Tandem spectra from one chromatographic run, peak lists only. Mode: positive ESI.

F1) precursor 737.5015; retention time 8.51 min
Low abundance, ≤ 5 %: m/z 133.086
Abundant, > 30 %: m/z 737.501

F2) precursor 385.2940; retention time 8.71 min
Low abundance, ≤ 5 %: m/z 298.282
Less abundant, 5–30 %: m/z 297.279
Abundant, > 30 %: m/z 385.295

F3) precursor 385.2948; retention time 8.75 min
Low abundance, ≤ 5 %: m/z 298.283 284.268 283.264
Less abundant, 5–30 %: m/z 297.279
Abundant, > 30 %: m/z 385.294

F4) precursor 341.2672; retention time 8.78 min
Abundant, > 30 %: m/z 341.266

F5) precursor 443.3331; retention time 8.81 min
Less abundant, 5–30 %: m/z 323.293 311.289 310.282
Abundant, > 30 %: m/z 443.333 309.278

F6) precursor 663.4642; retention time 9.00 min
Low abundance, ≤ 5 %: m/z 661.481
Abundant, > 30 %: m/z 663.465

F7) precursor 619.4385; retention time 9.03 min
Low abundance, ≤ 5 %: m/z 619.357
Abundant, > 30 %: m/z 619.439

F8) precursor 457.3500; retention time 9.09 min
Low abundance, ≤ 5 %: m/z 455.292 340.326 337.309
Less abundant, 5–30 %: m/z 339.326
Abundant, > 30 %: m/z 457.349

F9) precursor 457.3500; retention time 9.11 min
Less abundant, 5–30 %: m/z 339.325 337.309
Abundant, > 30 %: m/z 457.349

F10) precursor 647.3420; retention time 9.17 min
Less abundant, 5–30 %: m/z 527.391
Abundant, > 30 %: m/z 647.341

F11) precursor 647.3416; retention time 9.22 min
Less abundant, 5–30 %: m/z 527.389
Abundant, > 30 %: m/z 647.341

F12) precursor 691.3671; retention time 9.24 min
Low abundance, ≤ 5 %: m/z 571.421
Abundant, > 30 %: m/z 691.368

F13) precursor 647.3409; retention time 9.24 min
Less abundant, 5–30 %: m/z 528.402 527.393 133.088
Abundant, > 30 %: m/z 647.339

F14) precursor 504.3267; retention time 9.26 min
Less abundant, 5–30 %: m/z 502.380 501.369 377.219 333.187 289.163 177.110 133.087
Abundant, > 30 %: m/z 504.327

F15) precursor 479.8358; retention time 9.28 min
Less abundant, 5–30 %: m/z 437.237 413.287 378.214 377.214 265.163 178.118
Abundant, > 30 %: m/z 443.299 333.189 177.111 166.090 144.079 133.086

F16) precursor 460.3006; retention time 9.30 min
Low abundance, ≤ 5 %: m/z 221.137
Less abundant, 5–30 %: m/z 457.793 437.232 377.212 166.092 144.077 133.085
Abundant, > 30 %: m/z 460.301

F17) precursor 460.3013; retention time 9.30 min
Low abundance, ≤ 5 %: m/z 457.797 457.301 437.229 413.293 377.210 333.192 177.114
Less abundant, 5–30 %: m/z 457.350 166.088 144.076
Abundant, > 30 %: m/z 460.301

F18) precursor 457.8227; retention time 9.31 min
Abundant, > 30 %: m/z 437.227 421.243 377.214 333.193 255.232 144.075 133.085

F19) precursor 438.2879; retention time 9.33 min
Less abundant, 5–30 %: m/z 436.276 435.780 377.217 221.143 133.084
Abundant, > 30 %: m/z 438.289

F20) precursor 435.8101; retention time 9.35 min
Abundant, > 30 %: m/z 333.193 251.074 133.087

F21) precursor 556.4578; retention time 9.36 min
Low abundance, ≤ 5 %: m/z 283.263 183.108
Less abundant, 5–30 %: m/z 556.458 313.300 312.297 202.115
Abundant, > 30 %: m/z 311.294 201.112

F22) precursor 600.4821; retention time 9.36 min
Low abundance, ≤ 5 %: m/z 598.465 217.132 117.091
Less abundant, 5–30 %: m/z 600.482 312.296 216.128
Abundant, > 30 %: m/z 311.295 215.127

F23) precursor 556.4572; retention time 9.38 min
Low abundance, ≤ 5 %: m/z 283.264 157.087
Less abundant, 5–30 %: m/z 556.455 202.117
Abundant, > 30 %: m/z 312.296 311.295 201.112

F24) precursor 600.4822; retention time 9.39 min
Low abundance, ≤ 5 %: m/z 313.303 125.096
Less abundant, 5–30 %: m/z 600.486 598.457 312.299 216.129
Abundant, > 30 %: m/z 311.294 215.127

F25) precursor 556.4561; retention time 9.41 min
Less abundant, 5–30 %: m/z 312.299 283.264 202.115
Abundant, > 30 %: m/z 556.455 311.293 201.112

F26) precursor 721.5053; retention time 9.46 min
Low abundance, ≤ 5 %: m/z 133.089
Abundant, > 30 %: m/z 721.503

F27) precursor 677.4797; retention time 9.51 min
Abundant, > 30 %: m/z 677.479

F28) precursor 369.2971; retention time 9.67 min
Less abundant, 5–30 %: m/z 312.297 311.295 283.263 106.084
Abundant, > 30 %: m/z 369.298

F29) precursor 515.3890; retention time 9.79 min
Abundant, > 30 %: m/z 515.389

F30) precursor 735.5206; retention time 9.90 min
Less abundant, 5–30 %: m/z 133.086
Abundant, > 30 %: m/z 735.520

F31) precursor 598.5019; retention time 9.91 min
Low abundance, ≤ 5 %: m/z 596.560 537.381 245.167 135.118
Less abundant, 5–30 %: m/z 598.501 312.297 283.266 269.243 244.160 133.085
Abundant, > 30 %: m/z 311.294 243.158

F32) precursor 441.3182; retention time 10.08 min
Less abundant, 5–30 %: m/z 188.128
Abundant, > 30 %: m/z 441.317

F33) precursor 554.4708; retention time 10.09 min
Low abundance, ≤ 5 %: m/z 537.435 327.197 313.299 201.136 109.100
Less abundant, 5–30 %: m/z 554.475 312.297 200.135 177.111 133.087
Abundant, > 30 %: m/z 311.293 199.132

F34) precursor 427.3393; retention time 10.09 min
Less abundant, 5–30 %: m/z 340.325 339.327
Abundant, > 30 %: m/z 427.338

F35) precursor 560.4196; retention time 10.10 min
Abundant, > 30 %: m/z 560.419 559.417

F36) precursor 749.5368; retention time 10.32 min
Abundant, > 30 %: m/z 749.539

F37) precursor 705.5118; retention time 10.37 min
Abundant, > 30 %: m/z 705.512

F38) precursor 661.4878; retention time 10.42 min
Low abundance, ≤ 5 %: m/z 178.109
Abundant, > 30 %: m/z 661.489

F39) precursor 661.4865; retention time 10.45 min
Abundant, > 30 %: m/z 661.487

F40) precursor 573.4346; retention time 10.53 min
Abundant, > 30 %: m/z 573.435

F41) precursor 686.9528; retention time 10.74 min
Less abundant, 5–30 %: m/z 177.115 166.090 144.076
Abundant, > 30 %: m/z 686.951

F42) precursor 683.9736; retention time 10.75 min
Less abundant, 5–30 %: m/z 657.372 333.186 232.127 188.102 134.090
Abundant, > 30 %: m/z 377.216 210.114 177.113 166.091 144.075 133.086

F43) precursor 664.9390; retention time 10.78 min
Low abundance, ≤ 5 %: m/z 333.187
Less abundant, 5–30 %: m/z 377.213 188.105 177.112 144.079 133.087
Abundant, > 30 %: m/z 664.937

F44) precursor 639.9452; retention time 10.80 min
Less abundant, 5–30 %: m/z 166.091 161.116 134.092
Abundant, > 30 %: m/z 421.245 377.215 221.139 177.111 144.074 133.086

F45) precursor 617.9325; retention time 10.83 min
Abundant, > 30 %: m/z 615.446 377.216 333.187 221.136 210.116 177.112 166.090 144.075 133.087

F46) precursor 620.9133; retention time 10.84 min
Low abundance, ≤ 5 %: m/z 283.261 255.232 188.101 166.087
Less abundant, 5–30 %: m/z 421.241 377.216 334.194 177.114 144.079 133.086
Abundant, > 30 %: m/z 620.912

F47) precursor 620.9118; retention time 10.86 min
Less abundant, 5–30 %: m/z 177.114 133.086
Abundant, > 30 %: m/z 620.911

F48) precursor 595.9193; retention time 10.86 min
Less abundant, 5–30 %: m/z 283.267 131.070
Abundant, > 30 %: m/z 421.237 311.289 210.115 188.104 177.110 166.087 144.076 133.084

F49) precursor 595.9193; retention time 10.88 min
Abundant, > 30 %: m/z 419.232 377.214 333.190 221.137 210.118 177.111 166.089 144.077 133.084 124.081

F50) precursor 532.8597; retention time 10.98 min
Less abundant, 5–30 %: m/z 333.185 221.140 133.086
Abundant, > 30 %: m/z 532.860

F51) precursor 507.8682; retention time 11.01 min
Less abundant, 5–30 %: m/z 377.222 265.163
Abundant, > 30 %: m/z 481.264 177.112 166.091 144.078 133.086

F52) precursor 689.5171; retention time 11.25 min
Abundant, > 30 %: m/z 689.518

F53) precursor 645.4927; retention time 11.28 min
Abundant, > 30 %: m/z 645.492

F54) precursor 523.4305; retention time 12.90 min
Low abundance, ≤ 5 %: m/z 270.242
Abundant, > 30 %: m/z 523.431

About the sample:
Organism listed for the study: Homo sapiens
Mass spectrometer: maXis
Health: no asthma
Material: child mattress dust
Project: Mattress Dust
MassIVE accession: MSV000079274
